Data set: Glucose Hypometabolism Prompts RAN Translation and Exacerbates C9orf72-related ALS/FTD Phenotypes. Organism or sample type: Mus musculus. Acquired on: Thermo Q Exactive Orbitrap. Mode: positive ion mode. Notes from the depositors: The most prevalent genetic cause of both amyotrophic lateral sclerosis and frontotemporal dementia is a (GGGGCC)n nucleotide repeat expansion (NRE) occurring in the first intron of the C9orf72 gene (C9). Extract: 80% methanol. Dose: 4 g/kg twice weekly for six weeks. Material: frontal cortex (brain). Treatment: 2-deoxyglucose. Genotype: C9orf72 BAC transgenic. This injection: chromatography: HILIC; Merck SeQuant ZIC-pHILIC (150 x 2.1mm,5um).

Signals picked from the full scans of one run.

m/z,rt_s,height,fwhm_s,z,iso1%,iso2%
112.075,603,6.5e4,12,-,-,-
179.063,603,6.4e4,16,-,-,-
172.169,603,6.4e4,19,-,-,-
89.059,603,6.3e4,13,-,-,-
536.163,603,6.2e4,20,-,-,-
117.102,603,5.8e4,9,-,-,-
156.138,603,5.5e4,7,-,-,-
164.143,603,5.2e4,14,-,-,-
120.101,603,5.0e4,16,-,-,-
229.129,603,5.0e4,9,-,-,-
239.138,603,4.6e4,11,-,-,-
228.231,603,4.5e4,16,-,-,-
359.202,603,4.0e4,7,-,-,-
178.058,604,2.3e5,12,-,-,-
191.040,604,2.3e5,6,-,-,-
245.106,604,2.2e5,18,-,-,-
194.102,604,1.1e5,12,-,-,-
268.103,604,1.0e5,10,-,-,-
233.914,604,7.3e4,10,-,-,-
150.054,604,7.3e4,6,-,-,-
172.115,604,6.8e4,12,-,-,-
103.086,604,6.5e4,7,-,-,-
120.055,604,6.5e4,19,-,-,-
186.185,604,5.8e4,15,-,-,-
100.112,604,5.7e4,13,-,-,-
225.071,604,4.8e4,21,-,-,-
122.060,604,4.7e4,9,-,-,-
172.097,604,4.4e4,9,-,-,-
207.158,604,4.2e4,10,-,-,-
89.071,604,2.4e4,9,-,-,-
117.066,604,2.4e4,9,-,-,-
365.104,606,3.6e5,7,-,-,-
175.107,606,3.0e5,16,-,-,-
204.122,606,2.5e5,5,-,-,-
84.044,606,1.6e5,5,-,-,-
278.124,606,1.5e5,13,-,-,-
86.096,606,1.5e5,23,-,-,-
322.105,606,1.2e5,8,-,-,-
113.071,606,9.6e4,9,-,-,-
259.091,606,8.4e4,7,-,-,-
